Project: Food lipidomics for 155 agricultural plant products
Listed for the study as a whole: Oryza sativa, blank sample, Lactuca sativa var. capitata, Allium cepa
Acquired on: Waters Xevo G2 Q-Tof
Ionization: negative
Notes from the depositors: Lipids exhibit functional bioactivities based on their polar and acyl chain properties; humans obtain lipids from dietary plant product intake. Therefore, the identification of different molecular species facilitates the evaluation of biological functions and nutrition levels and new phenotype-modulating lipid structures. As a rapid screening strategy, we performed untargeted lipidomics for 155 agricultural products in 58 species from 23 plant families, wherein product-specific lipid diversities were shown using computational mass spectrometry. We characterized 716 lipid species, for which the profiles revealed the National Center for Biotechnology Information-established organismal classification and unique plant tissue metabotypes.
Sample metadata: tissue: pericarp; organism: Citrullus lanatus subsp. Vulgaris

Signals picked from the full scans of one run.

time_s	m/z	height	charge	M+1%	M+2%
219	839.514	5.7e2	-	-	-
219	772.511	4.1e2	-	-	-
220	670.454	6.2e2	-	-	-
220	130.041	5.1e2	-	-	-
220	828.502	2.4e2	-	-	-
220	197.807	2.3e2	-	-	-
220	110.037	1.8e2	-	-	-
221	696.459	5.4e2	1	54	-
221	669.451	5.4e2	-	-	-
221	320.715	2.4e2	-	-	-
222	795.485	5.9e2	-	-	-
222	794.526	2.4e2	-	-	-
223	158.977	5.4e2	-	-	-
223	973.549	4.0e2	-	-	-
224	791.512	5.1e2	-	-	-
224	123.056	3.6e2	-	-	-
225	720.490	3.5e2	-	-	-
228	827.548	5.8e2	-	-	-
228	299.203	3.7e2	-	-	-
230	772.541	3.4e2	-	-	-
232	786.523	6.0e2	-	-	-
233	322.713	4.3e2	-	-	-
233	1425.044	3.6e2	-	-	-
234	1002.588	6.0e2	-	-	-
234	779.551	4.1e2	-	-	-
234	1400.026	3.4e2	-	-	-
234	142.882	1.8e2	-	-	-
235	109.041	6.5e2	-	-	-
235	875.534	5.4e2	-	-	-
235	804.546	2.4e2	-	-	-
237	144.884	3.1e2	-	-	-
237	792.521	2.7e2	-	-	-
238	1557.098	5.1e2	-	-	-
238	846.558	4.1e2	-	-	-
238	829.551	2.8e2	-	-	-
240	1495.068	4.9e2	-	-	-
240	148.054	1.9e2	-	-	-
242	814.559	4.1e2	-	-	-
244	659.468	3.7e2	-	-	-
244	121.044	2.5e2	-	-	-
246	699.494	4.7e2	-	-	-
246	109.046	3.8e2	-	-	-
247	844.551	4.1e2	-	-	-
247	806.533	4.0e2	-	-	-
247	1013.570	2.5e2	-	-	-
247	158.976	6.3e2	-	-	-
247	816.526	5.9e2	-	-	-
247	299.207	4.2e2	-	-	-
247	320.721	3.5e2	-	-	-
247	673.480	3.4e2	-	-	-
247	863.542	1.6e2	-	-	-
248	818.540	4.1e2	-	-	-
248	843.550	3.7e2	-	-	-
248	864.571	3.6e2	-	-	-
248	774.524	2.6e2	-	-	-
248	736.534	2.3e2	-	-	-
248	786.566	4.6e2	-	-	-
248	839.556	3.1e2	-	-	-
248	854.570	1.8e2	-	-	-
248	136.052	2.4e2	-	-	-
248	756.487	2.4e2	-	-	-
248	137.009	2.3e2	-	-	-
249	854.524	5.1e2	-	-	-
249	726.510	4.2e2	-	-	-
249	869.551	2.3e2	-	-	-
250	819.541	6.1e2	-	-	-
250	793.548	5.3e2	-	-	-
250	794.534	4.3e2	-	-	-
250	1560.114	4.1e2	1	96	44
250	870.560	3.1e2	-	-	-
250	1470.081	2.3e2	-	-	-
252	134.037	2.2e2	-	-	-
253	848.571	6.1e2	-	-	-
253	1001.638	3.5e2	-	-	-
253	1496.082	2.4e2	-	-	-
255	1027.633	2.7e2	-	-	-
255	748.522	2.3e2	-	-	-
256	842.559	5.1e2	-	-	-
256	689.505	4.3e2	-	-	-
256	182.838	2.3e2	-	-	-
256	598.516	2.0e2	-	-	-
257	937.531	4.3e2	-	-	-
258	820.554	6.2e2	-	-	-
258	981.615	3.2e2	-	-	-
258	965.647	2.4e2	-	-	-
258	1578.084	2.0e2	-	-	-
258	121.040	1.9e2	-	-	-
259	790.552	6.1e2	-	-	-
259	702.504	3.4e2	-	-	-
259	968.505	2.0e2	-	-	-
260	467.452	5.3e2	-	-	-
260	867.588	3.0e2	-	-	-
261	849.571	3.6e2	-	-	-
261	954.599	3.5e2	-	-	-
261	955.606	3.5e2	-	-	-
261	821.543	2.6e2	-	-	-
261	968.525	2.5e2	-	-	-
261	320.715	2.2e2	-	-	-
261	916.542	1.7e2	-	-	-
261	967.502	4.6e2	-	-	-
